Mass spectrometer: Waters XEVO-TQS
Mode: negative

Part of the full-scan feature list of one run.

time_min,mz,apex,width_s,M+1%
4.57,232.711,1.8e6,21,-
4.61,499.015,1.8e6,69,-
4.66,164.593,4.9e6,45,-
4.66,180.983,1.7e6,18,-
4.70,451.134,2.2e6,16,-
4.70,156.975,2.0e6,21,-
4.70,256.270,1.7e6,66,-
4.74,137.128,2.7e6,11,-
4.74,116.769,2.3e6,11,-
4.74,186.937,1.9e6,45,-
4.74,253.261,1.8e6,40,-
4.79,165.234,4.1e6,16,-
4.79,146.859,4.0e6,16,-
4.79,136.744,2.1e6,37,-
4.79,450.942,1.7e6,45,-
4.83,498.503,2.0e6,32,-
4.83,136.680,1.7e6,18,-
4.92,201.022,2.1e6,24,-
4.96,255.886,2.0e6,37,-
4.96,340.645,1.9e6,47,-
4.96,156.847,1.9e6,37,-
5.01,121.186,2.9e6,37,-
5.01,169.203,2.2e6,40,-
5.01,170.804,1.8e6,16,-
5.05,61.643,5.7e6,18,-
5.05,233.160,2.8e6,21,-
5.05,121.250,2.2e6,55,-
5.05,498.951,2.1e6,26,-
5.05,498.439,2.0e6,55,-
5.05,268.754,2.0e6,29,-
5.05,498.823,1.7e6,21,-
5.09,121.058,3.0e6,26,-
5.09,169.011,2.6e6,24,-
5.14,120.866,2.5e6,32,-
5.14,120.674,2.4e6,63,-
5.18,120.994,3.3e6,18,-
5.18,168.819,2.2e6,37,-
5.18,450.878,2.2e6,55,-
5.18,180.407,1.9e6,13,-
5.23,264.785,1.8e6,26,-
5.23,341.157,1.8e6,129,-
5.27,117.089,1.8e6,100,-
5.31,283.670,1.8e6,32,-
5.31,128.037,1.7e6,34,-
5.36,449.725,3.6e6,18,-
5.36,255.694,2.3e6,11,-
5.36,194.812,1.8e6,21,-
5.40,216.578,2.1e6,61,-
5.40,450.814,1.7e6,58,-
5.40,114.592,1.7e6,55,-
5.45,116.833,1.8e6,61,-
5.49,282.838,3.6e6,32,-
5.49,116.961,2.0e6,53,-
5.49,135.783,1.9e6,34,-
5.49,146.603,1.9e6,26,-
5.49,165.426,1.8e6,24,-
5.49,450.942,1.8e6,32,-
5.49,121.314,1.7e6,92,-
5.49,118.817,1.7e6,21,-
5.53,283.606,2.0e6,69,-
5.53,136.808,2.0e6,16,-
5.58,200.765,1.8e6,50,-
5.58,118.753,1.7e6,11,-
5.67,200.958,1.7e6,92,-
5.71,265.297,2.4e6,21,-
5.75,115.168,1.9e6,58,-
5.80,255.950,2.4e6,32,-
5.80,255.822,1.9e6,40,-
5.80,168.691,1.9e6,45,-
5.84,164.658,4.8e6,82,-
5.84,146.731,2.3e6,29,-
5.84,89.110,1.9e6,21,-
5.84,146.859,1.8e6,24,-
5.97,293.209,1.9e6,24,-
6.06,136.872,2.5e6,11,-
6.06,451.262,1.7e6,82,-
6.10,478.531,2.2e6,18,-
6.15,135.975,1.9e6,47,-
6.19,196.988,2.0e6,37,-
6.19,451.390,1.7e6,61,-
6.24,95.000,4.9e6,11,-
6.28,293.145,1.7e6,21,-
6.37,340.837,1.7e6,63,-
6.46,200.829,2.3e6,34,-
6.54,498.631,2.7e6,13,-
6.63,137.128,1.9e6,18,-
6.68,154.734,1.8e6,45,-
6.68,196.732,1.8e6,18,-
6.72,117.089,2.4e6,29,-
6.72,233.096,2.3e6,24,-
6.72,115.040,2.2e6,13,-
6.72,478.147,2.0e6,61,-
6.90,451.006,1.8e6,40,-
6.94,254.606,2.0e6,21,-
6.98,136.872,1.8e6,55,-
6.98,114.976,1.8e6,47,-
7.03,62.347,2.7e6,16,-
7.07,196.988,2.5e6,16,-
7.07,147.179,1.9e6,21,-
7.11,216.707,2.7e6,63,-
